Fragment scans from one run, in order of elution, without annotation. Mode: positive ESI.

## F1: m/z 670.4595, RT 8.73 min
Ion m/z | norm. int.
----- | -----
670.456 | 999
175.137 | 105
117.097 | 93
668.070 | 72
447.296 | 60
610.067 | 59
610.745 | 51
389.248 | 44
233.178 | 39

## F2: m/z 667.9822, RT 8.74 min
Ion m/z | norm. int.
----- | -----
117.096 | 999
610.410 | 629
666.092 | 500
175.140 | 460
610.073 | 445

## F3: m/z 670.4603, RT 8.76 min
Ion m/z | norm. int.
----- | -----
670.456 | 999
117.097 | 65
176.143 | 53
621.417 | 44
233.179 | 41
389.254 | 36
186.129 | 35

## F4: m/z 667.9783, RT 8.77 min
Ion m/z | norm. int.
----- | -----
117.096 | 999
233.178 | 923
563.380 | 715
186.130 | 651
648.692 | 544
499.318 | 493
157.126 | 480

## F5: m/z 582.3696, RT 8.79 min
Ion m/z | norm. int.
----- | -----
582.370 | 999
87.051 | 193
559.370 | 73
559.865 | 64
475.288 | 57
579.375 | 47

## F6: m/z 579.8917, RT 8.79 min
Ion m/z | norm. int.
----- | -----
87.049 | 999
559.369 | 763
117.099 | 608

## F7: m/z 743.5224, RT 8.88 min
Ion m/z | norm. int.
----- | -----
679.459 | 999
117.095 | 953
175.139 | 915
467.311 | 668
737.502 | 668
447.292 | 662
505.334 | 659
331.211 | 588
438.291 | 575
525.348 | 575

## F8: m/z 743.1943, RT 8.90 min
Ion m/z | norm. int.
----- | -----
117.096 | 999
175.136 | 873
233.176 | 733
737.496 | 685
679.456 | 530
525.357 | 525
621.415 | 525
447.292 | 511
409.267 | 501
496.334 | 465

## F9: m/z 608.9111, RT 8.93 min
Ion m/z | norm. int.
----- | -----
87.050 | 999
203.129 | 292
605.724 | 292
605.409 | 290
588.889 | 225
588.382 | 213
117.095 | 191

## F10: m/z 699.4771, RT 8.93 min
Ion m/z | norm. int.
----- | -----
699.476 | 999
117.095 | 135
696.467 | 116
696.223 | 64
175.139 | 56
255.153 | 49
695.961 | 47
157.129 | 47
696.718 | 45
233.176 | 45

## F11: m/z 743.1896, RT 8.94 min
Ion m/z | norm. int.
----- | -----
117.096 | 999
175.137 | 952
467.314 | 668
679.466 | 626
157.128 | 534
233.179 | 527
447.295 | 475
554.875 | 458
525.358 | 448
467.814 | 420

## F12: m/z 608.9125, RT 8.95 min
Ion m/z | norm. int.
----- | -----
87.049 | 999
606.061 | 506
588.384 | 463
605.390 | 449
605.728 | 342
145.090 | 217
203.131 | 212
606.385 | 194
533.339 | 189

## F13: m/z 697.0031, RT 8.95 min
Ion m/z | norm. int.
----- | -----
117.096 | 999
447.297 | 628
175.138 | 547
233.178 | 542
563.376 | 376
157.107 | 336
87.050 | 313
621.419 | 275
166.127 | 267
115.080 | 242

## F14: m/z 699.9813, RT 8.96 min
Ion m/z | norm. int.
----- | -----
699.981 | 999
698.450 | 274
698.115 | 190
175.136 | 116
117.096 | 112
233.176 | 84
505.335 | 68
115.081 | 65
696.471 | 61
389.254 | 56

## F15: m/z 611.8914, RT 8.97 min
Ion m/z | norm. int.
----- | -----
611.893 | 999
87.050 | 192
588.387 | 85
117.094 | 79
588.889 | 65
233.178 | 47
591.368 | 41
589.386 | 40

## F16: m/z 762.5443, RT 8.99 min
Ion m/z | norm. int.
----- | -----
117.096 | 999
467.311 | 851
563.380 | 790
438.294 | 758
175.137 | 719
679.463 | 650
737.501 | 631
759.515 | 615
505.333 | 556
108.091 | 548

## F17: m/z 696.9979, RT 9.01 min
Ion m/z | norm. int.
----- | -----
175.137 | 999
117.095 | 814
447.293 | 736
564.371 | 430
693.792 | 427
389.249 | 404
99.086 | 381
505.344 | 378
694.123 | 358
563.382 | 355

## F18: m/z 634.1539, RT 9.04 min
Ion m/z | norm. int.
----- | -----
634.152 | 999
357.072 | 243
358.072 | 197
630.748 | 158
117.095 | 130
225.065 | 99
631.413 | 98
356.074 | 97
175.137 | 96
224.066 | 89

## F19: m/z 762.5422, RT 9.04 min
Ion m/z | norm. int.
----- | -----
117.096 | 999
737.499 | 643
157.128 | 600
175.138 | 553
99.086 | 533
233.177 | 521
447.295 | 504
525.358 | 470
554.376 | 457
215.150 | 395

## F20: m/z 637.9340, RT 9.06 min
Ion m/z | norm. int.
----- | -----
635.148 | 999
636.147 | 399
87.050 | 303
637.930 | 139
133.089 | 130
634.153 | 90
175.136 | 88
439.281 | 85
117.096 | 75
635.078 | 73

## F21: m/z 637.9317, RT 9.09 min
Ion m/z | norm. int.
----- | -----
635.154 | 999
87.050 | 937
636.151 | 634
637.930 | 340
175.141 | 181
617.409 | 166
447.289 | 156
203.133 | 150
617.911 | 146
496.320 | 124

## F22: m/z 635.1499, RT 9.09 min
Ion m/z | norm. int.
----- | -----
633.152 | 999
635.149 | 354
87.050 | 347
117.096 | 133
357.072 | 82
633.422 | 75
225.059 | 56
233.183 | 54
175.137 | 51
533.347 | 48

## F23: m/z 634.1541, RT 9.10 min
Ion m/z | norm. int.
----- | -----
634.151 | 999
87.050 | 760
117.095 | 393
357.072 | 321
358.076 | 230
223.067 | 216
631.414 | 215
203.127 | 183
157.128 | 181
145.089 | 172

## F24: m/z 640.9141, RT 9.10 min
Ion m/z | norm. int.
----- | -----
640.914 | 999
87.051 | 286
639.410 | 275
637.671 | 138
637.934 | 118
617.403 | 78
638.192 | 77
175.137 | 59
177.111 | 56
617.919 | 49

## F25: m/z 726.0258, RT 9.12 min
Ion m/z | norm. int.
----- | -----
175.135 | 999
117.096 | 826
723.133 | 533
233.180 | 501
99.086 | 397
108.092 | 368
371.251 | 354
115.081 | 314
723.466 | 306
291.218 | 296

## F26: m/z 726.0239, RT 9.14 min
Ion m/z | norm. int.
----- | -----
117.095 | 999
175.137 | 565
233.177 | 359
389.254 | 289
447.294 | 287
505.329 | 286
621.426 | 208
722.798 | 178
679.459 | 165
99.086 | 162

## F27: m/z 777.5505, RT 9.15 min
Ion m/z | norm. int.
----- | -----
117.095 | 999
157.128 | 592
115.080 | 490
447.294 | 453
175.137 | 408
108.092 | 377
215.148 | 374
409.272 | 367
186.130 | 349
505.340 | 346

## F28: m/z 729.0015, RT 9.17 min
Ion m/z | norm. int.
----- | -----
729.001 | 999
727.480 | 328
117.095 | 133
563.381 | 115
175.135 | 105
233.176 | 99
389.255 | 94
679.460 | 91
447.295 | 80
505.332 | 72

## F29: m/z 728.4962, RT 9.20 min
Ion m/z | norm. int.
----- | -----
728.497 | 999
175.135 | 135
117.095 | 122
447.291 | 95
563.378 | 78
505.337 | 63
389.254 | 62
679.465 | 59
215.148 | 51
166.094 | 48

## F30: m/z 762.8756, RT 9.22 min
Ion m/z | norm. int.
----- | -----
117.096 | 999
175.136 | 851
621.420 | 701
737.500 | 699
505.337 | 696
447.291 | 663
409.266 | 635
496.331 | 633
438.290 | 595
554.373 | 548

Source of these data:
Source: Mus musculus
Instrument: impact
Time: day 21 post-infection
Health: Chagas disease (infected)
Material: feces
Latitude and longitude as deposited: 32.84 N, 117.26 W
Infection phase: post
Method: LC-MS C18 positive ESI, maXis Impact
Extract: 50% methanol
Treatment: Trypanosoma cruzi infection (CL+Luc)
MassIVE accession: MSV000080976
